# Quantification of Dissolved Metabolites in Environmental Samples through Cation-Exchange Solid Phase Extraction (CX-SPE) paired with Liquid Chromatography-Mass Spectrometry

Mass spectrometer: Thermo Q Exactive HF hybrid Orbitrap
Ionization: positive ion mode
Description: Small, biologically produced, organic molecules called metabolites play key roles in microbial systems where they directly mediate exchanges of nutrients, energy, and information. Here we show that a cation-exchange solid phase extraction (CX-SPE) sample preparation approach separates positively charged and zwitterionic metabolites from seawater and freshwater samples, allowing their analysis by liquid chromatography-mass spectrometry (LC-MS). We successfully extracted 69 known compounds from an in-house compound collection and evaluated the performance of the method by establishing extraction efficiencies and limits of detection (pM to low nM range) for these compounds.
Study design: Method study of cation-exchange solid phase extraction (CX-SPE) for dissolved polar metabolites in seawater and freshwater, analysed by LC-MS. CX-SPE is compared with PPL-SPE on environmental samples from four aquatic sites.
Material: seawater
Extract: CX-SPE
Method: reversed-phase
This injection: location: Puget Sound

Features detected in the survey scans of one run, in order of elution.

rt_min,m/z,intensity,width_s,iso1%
11.92,95.050,1.5e5,3,-
11.92,188.563,2.2e5,1,-
11.92,192.062,1.6e5,398,-
11.93,102.092,1.3e5,1,-
11.93,270.279,1.3e5,5,22
11.94,352.321,1.7e5,4,21
11.96,124.041,9.6e4,6,-
11.96,326.306,8.7e4,3,-
11.98,377.248,1.9e5,3,21
11.99,102.027,9.0e4,8,-
11.99,125.046,9.5e4,29,-
11.99,307.911,7.4e4,122,-
12.00,188.564,2.5e5,6,-
12.01,102.092,1.4e5,5,-
12.01,353.121,9.3e4,3,-
12.01,95.044,2.0e5,380,-
12.02,423.243,7.9e4,3,-
12.03,102.092,1.4e5,2,-
12.05,188.564,2.4e5,8,-
12.06,451.275,1.4e5,5,38
12.07,102.092,1.5e5,8,-
12.07,94.546,1.4e5,9,-
12.07,102.027,8.5e4,4,-
12.08,356.316,1.0e5,3,27
12.08,310.311,9.5e4,14,-
12.09,240.162,2.9e5,3,37
12.09,359.316,1.6e5,3,23
12.09,443.269,1.1e5,3,30
12.10,367.246,9.3e4,3,-
12.10,95.050,1.4e5,9,-
12.13,225.030,2.1e5,454,-
12.13,184.038,7.4e4,252,-
12.13,124.041,1.1e5,8,-
12.15,479.096,1.7e5,9,38
12.18,308.295,1.1e5,5,22
12.18,130.522,8.8e4,107,-
12.18,95.050,1.4e5,7,-
12.19,124.041,9.9e4,7,-
12.19,354.337,1.5e5,6,22
12.19,520.313,6.3e4,6,-
12.20,102.092,1.4e5,2,-
12.21,188.564,2.2e5,5,-
12.21,377.230,6.3e4,3,-
12.22,505.390,7.0e4,3,-
12.24,384.327,9.2e4,3,27
12.24,271.275,3.4e5,3,17
12.24,263.612,8.2e4,3,-
12.24,445.320,7.3e4,2,-
12.25,427.369,1.3e5,3,37
12.25,423.244,1.2e5,3,33
12.25,428.199,8.6e4,3,-
12.25,102.092,1.4e5,3,-
12.25,309.908,7.7e4,119,-
12.25,483.377,7.7e4,3,37
12.25,505.322,6.4e4,3,-
12.26,102.041,8.4e4,3,-
12.27,200.008,2.6e5,454,-
12.29,479.096,2.3e5,5,32
12.30,124.041,9.2e4,5,-
12.31,123.545,1.6e5,321,-
12.31,114.559,1.2e5,149,-
12.33,102.041,8.7e4,4,-
12.35,95.050,1.6e5,10,-
12.36,124.041,8.9e4,5,-
12.36,188.564,2.3e5,19,-
12.36,91.030,1.7e5,23,-
12.36,102.092,1.6e5,5,-
12.37,102.028,9.7e4,2,-
12.39,111.021,4.5e5,3,-
12.39,102.092,1.5e5,2,-
12.40,91.030,1.7e5,3,-
12.43,102.027,9.1e4,2,-
12.45,101.980,6.8e4,8,-
12.46,94.546,1.4e5,5,-
12.48,123.551,1.3e5,249,-
12.49,462.343,9.7e4,3,-
12.50,371.102,8.1e4,3,-
12.50,554.177,2.8e5,3,41
12.50,334.311,8.2e4,5,-
12.52,102.041,9.2e4,5,-
12.53,236.172,8.2e4,3,-
12.55,91.030,1.7e5,11,-
12.56,552.448,8.2e4,3,-
12.56,102.092,1.5e5,2,-
12.57,226.180,3.1e5,3,13
12.57,431.385,1.9e5,2,31
12.57,405.279,1.4e5,3,26
12.57,209.154,1.3e5,3,-
12.57,408.309,1.0e5,3,-
12.60,102.092,1.5e5,4,-
12.60,384.326,3.5e5,4,32
12.60,298.311,1.3e5,5,24
12.62,508.422,1.4e5,3,31
12.62,188.564,2.0e5,5,-
12.62,124.041,9.1e4,8,-
12.63,476.322,7.4e4,3,-
12.65,91.030,1.6e5,4,-
12.65,297.279,7.3e4,3,-
12.65,324.326,6.9e4,4,-
12.66,109.023,3.2e5,392,-
12.66,102.092,1.4e5,1,-
12.67,288.039,7.0e4,312,-
12.67,283.263,8.7e4,5,-
12.68,395.277,4.1e5,3,21
12.68,390.322,9.9e4,3,-
12.68,91.030,1.7e5,3,-
12.69,431.385,2.1e5,4,30
12.69,244.191,3.2e5,3,18
12.69,226.180,2.7e5,4,16
12.69,464.395,2.4e5,3,29
12.69,209.154,1.3e5,4,-
12.69,408.309,1.1e5,3,25
12.70,102.092,1.4e5,2,-
12.70,384.348,1.3e5,3,25
12.70,198.185,9.0e4,4,-
12.70,173.133,6.5e4,4,-
12.73,102.092,1.5e5,4,-
12.73,94.546,1.4e5,4,-
12.73,410.363,1.0e5,3,-
12.74,326.378,1.1e5,10,31
12.77,420.369,2.3e5,3,30
12.77,534.437,8.4e4,3,34
12.79,188.564,2.0e5,48,-
12.79,324.326,8.6e4,5,-
12.81,102.092,1.4e5,2,-
12.83,102.041,8.5e4,3,-
12.84,91.030,1.7e5,5,-
12.84,490.411,1.4e5,3,33
12.84,102.028,9.5e4,14,-
12.85,378.222,1.1e5,4,36
12.85,386.342,2.9e5,5,28
12.87,102.092,1.4e5,7,-
12.89,326.378,1.6e5,5,-
12.89,416.338,1.2e5,3,26
12.90,421.293,2.8e5,4,24
12.90,371.316,1.2e5,3,19
12.92,446.385,1.6e5,3,30
12.95,101.980,6.6e4,4,-
12.96,102.092,1.4e5,4,-
12.96,91.030,1.6e5,7,-
13.01,216.096,8.8e4,42,-
13.02,95.050,1.2e5,26,-
13.02,102.041,1.1e5,11,-
13.02,122.556,6.7e4,8,-
13.03,510.280,3.2e5,3,39
13.03,555.338,1.1e5,3,44
13.03,527.307,8.8e4,2,42
13.04,113.036,8.1e4,5,-
13.04,222.904,6.6e4,3,-
13.05,91.030,1.7e5,8,-
13.05,111.541,2.2e5,14,-
13.05,383.400,2.0e5,3,30
13.05,138.996,1.6e5,388,-
13.05,463.321,1.6e5,3,27
13.05,360.324,1.3e5,3,-
13.05,104.037,7.5e4,313,-
13.05,282.279,7.4e4,4,-
13.06,321.315,4.5e5,3,22
13.06,422.295,2.3e5,3,24
13.06,237.661,1.2e5,3,-
13.06,465.269,9.0e4,3,-
13.06,242.199,8.4e4,2,-
13.06,303.305,6.9e4,3,-
13.06,453.292,6.6e4,3,38
13.06,270.701,6.4e4,2,-
13.06,111.522,6.2e4,8,-
13.07,413.266,1.9e5,3,33
13.07,102.092,1.6e5,4,-
13.07,436.343,1.5e5,3,27
13.07,222.902,7.4e4,6,-
13.08,124.041,8.1e4,14,-
13.08,143.061,3.1e5,307,-
13.09,392.237,2.2e5,3,33
13.09,102.092,1.5e5,1,-
13.10,130.534,2.3e5,231,-
13.12,628.195,2.4e5,3,50
13.13,209.077,8.5e4,67,-
13.15,102.092,1.3e5,4,-
13.17,102.028,8.4e4,8,-
13.18,423.309,1.9e5,3,23
13.19,352.358,8.1e4,7,-
13.19,492.427,7.8e4,3,27
13.22,91.030,1.8e5,14,-
13.24,156.991,1.6e5,172,-
13.25,102.092,1.4e5,6,-
13.27,95.050,1.0e5,16,-
13.27,448.400,8.5e4,3,-
13.30,102.028,9.2e4,3,-
13.30,102.041,1.0e5,4,-
13.32,102.092,1.4e5,10,-
13.33,124.041,8.0e4,5,-
13.40,124.041,7.1e4,18,-
13.40,111.522,6.5e4,4,-
13.44,102.092,1.2e5,2,-
13.45,94.546,1.2e5,9,-
13.46,91.030,1.8e5,10,-
13.46,419.316,7.0e4,7,-
13.49,102.027,8.6e4,8,-
13.54,205.017,1.9e5,210,-
13.55,102.041,8.4e4,8,-
13.55,91.030,1.8e5,2,-
13.58,95.050,1.0e5,44,-
13.58,91.030,1.7e5,4,-
13.58,188.564,1.7e5,22,-
13.59,102.092,1.6e5,6,-
13.61,463.426,6.4e4,3,-
13.64,702.214,1.8e5,3,64
13.64,215.090,1.3e5,68,-
13.64,193.974,9.2e4,337,-
13.64,211.985,6.6e4,113,-
13.65,216.096,9.0e4,30,-
13.66,102.092,1.3e5,2,-
13.68,91.030,1.8e5,4,-
13.71,368.154,1.2e5,3,24
13.71,102.092,1.4e5,6,-
13.71,102.028,7.4e4,4,-
13.74,91.030,1.7e5,2,-
13.79,91.030,1.6e5,3,-
13.80,132.531,2.2e5,203,-
13.81,94.546,1.3e5,29,-
13.83,91.030,1.7e5,4,-
13.83,102.092,1.4e5,11,-
13.83,111.522,6.8e4,5,-
13.85,553.391,1.2e5,3,35
13.85,576.467,8.3e4,3,37
13.89,91.030,1.7e5,4,-
13.90,215.090,1.1e5,75,-
13.90,158.986,6.9e4,188,-
13.92,188.564,1.1e5,4,-
13.93,112.018,2.7e5,216,-
13.95,368.389,1.3e5,4,34
13.95,102.041,8.9e4,31,-
14.01,91.030,1.7e5,2,-
14.01,670.469,7.6e4,3,36
14.02,509.505,7.4e4,3,-
14.04,105.045,1.2e5,345,-
14.05,91.030,1.6e5,2,-
14.06,130.159,6.3e4,366,-
14.09,102.092,1.3e5,3,-
14.10,124.042,6.2e4,2,-
14.11,776.233,1.5e5,3,69
14.12,102.092,1.3e5,5,-
14.12,216.097,8.6e4,52,-
14.14,564.430,1.2e5,3,32
14.15,484.473,1.6e5,5,37
14.15,91.030,1.6e5,5,-
14.18,91.030,1.6e5,3,-
14.28,95.050,8.1e4,85,-
14.28,91.030,1.7e5,1,-
14.30,411.363,6.7e4,3,40
14.31,210.205,7.8e4,290,-
14.35,698.500,7.5e4,3,43
14.36,102.041,6.7e4,4,-
14.39,582.594,1.6e5,3,48
14.40,559.518,2.9e5,4,32
14.40,214.943,1.6e5,179,-
14.40,188.564,1.3e5,28,-
14.41,91.030,1.7e5,9,-
14.42,111.522,6.2e4,8,-
14.47,102.041,6.3e4,6,-
14.47,138.092,6.5e4,333,-
14.48,91.030,1.5e5,3,-
14.51,850.252,1.1e5,3,72
14.54,132.035,6.7e4,89,-
14.56,91.030,1.7e5,5,-
14.59,318.210,3.1e5,3,34
14.59,553.370,1.7e5,3,35
14.59,338.724,1.0e5,2,37
14.60,207.018,8.0e4,180,-
14.62,391.285,2.8e5,1,32
14.62,447.348,2.1e5,1,-
14.64,91.030,1.7e5,2,-
14.66,316.155,8.5e4,300,-
14.71,216.940,1.1e5,252,-
14.71,233.872,9.8e4,150,-
14.72,91.030,1.5e5,3,-
14.73,447.348,8.0e4,3,-
14.75,91.030,1.5e5,1,-
14.75,610.626,1.3e5,3,41
14.76,587.550,2.4e5,4,43
14.85,762.560,3.8e5,3,53
14.85,685.437,2.8e5,3,46
14.85,412.744,8.7e4,3,41
14.86,91.030,1.7e5,15,-
14.89,111.541,1.1e5,49,-
14.89,216.096,6.2e4,21,-
14.89,184.986,6.6e4,142,-
14.99,231.875,1.1e5,146,-
15.01,152.107,2.5e5,404,-
15.02,91.030,1.5e5,7,-
15.09,593.599,2.0e5,5,39
15.10,684.204,3.1e5,3,61
15.15,679.432,1.6e5,3,48
15.20,210.113,1.2e5,294,-
15.21,291.831,6.9e4,99,-
15.23,91.030,1.6e5,28,-
15.25,139.988,2.7e5,196,-
15.25,181.015,2.0e5,167,-
15.25,141.984,9.2e4,210,-
15.25,183.010,8.3e4,117,-
15.25,199.988,7.2e4,2,-
15.32,110.522,1.2e5,4,-
15.41,110.522,1.2e5,3,-
15.44,110.522,1.1e5,2,-
15.47,110.522,8.7e4,2,-
15.48,132.048,1.4e5,376,-
15.48,230.118,6.6e4,291,-
15.49,758.223,1.8e5,4,66
15.50,206.154,2.9e5,381,-
15.50,216.097,6.9e4,41,-
15.51,215.090,8.9e4,96,-
15.51,110.522,8.1e4,3,-
15.55,358.980,6.3e4,161,-
15.55,155.154,2.9e5,376,-
15.56,209.108,1.8e5,405,-
15.59,110.522,8.7e4,2,-
15.60,264.160,1.4e5,336,-
15.66,91.030,1.4e5,84,-
15.70,110.522,7.2e4,2,-
15.73,110.522,7.4e4,5,-
15.75,568.567,2.8e5,7,41
15.81,110.522,6.9e4,4,-
15.85,832.242,7.8e4,5,84
15.90,132.102,2.3e5,395,-
16.16,101.116,3.5e5,334,-
16.30,596.599,7.2e4,7,45
16.40,181.012,1.1e5,114,-
16.46,223.989,2.5e5,538,-
16.81,162.907,1.1e5,109,-
16.86,233.201,9.3e4,223,-
16.89,432.239,1.2e5,238,-
16.97,268.064,7.0e4,297,-
16.99,203.934,7.4e4,100,-
17.04,415.212,1.1e5,219,-
17.11,229.068,2.6e5,225,-
17.17,187.127,3.4e5,352,-
17.38,260.150,3.7e5,246,-
17.41,210.113,7.2e4,24,-
17.66,228.084,1.9e5,161,-
17.68,214.123,8.3e4,155,-
17.69,214.180,1.0e5,186,-
17.73,217.106,8.3e4,82,-
17.76,395.241,9.9e4,75,-
17.76,437.215,8.2e4,76,-
17.76,437.194,6.7e4,106,-
17.82,397.090,1.1e5,78,-
17.85,210.113,6.4e4,2,-
17.86,233.111,1.0e5,232,-
17.87,241.173,9.5e4,179,-
17.88,365.230,9.5e4,69,-
17.88,250.090,6.5e4,162,-
17.89,250.178,1.5e5,102,-
17.90,108.081,2.3e5,181,-
17.91,200.147,1.4e5,172,-
17.92,277.018,6.2e4,117,-
17.94,458.197,6.9e4,85,-
17.94,122.097,4.2e5,199,-
17.95,450.140,7.4e4,157,-
17.95,455.095,7.0e4,81,-
17.96,146.980,2.2e5,262,-
17.96,97.084,2.1e5,95,-
17.96,392.134,8.0e4,147,-
17.96,360.275,6.3e4,147,-
17.97,168.150,4.3e5,1,-
17.97,144.077,4.0e5,1,-
17.97,101.108,3.8e5,1,-
17.97,171.124,3.5e5,1,-
17.97,195.124,3.2e5,1,-
17.97,247.167,2.4e5,1,-
17.97,210.135,2.3e5,1,-
17.97,232.156,2.2e5,1,-
17.97,129.122,2.2e5,1,-
17.97,207.124,1.9e5,2,-
17.97,258.147,1.7e5,2,-
17.97,249.146,1.6e5,1,-
17.97,244.131,1.3e5,2,-
17.97,226.130,1.0e5,1,-
17.98,224.012,1.8e5,1,-
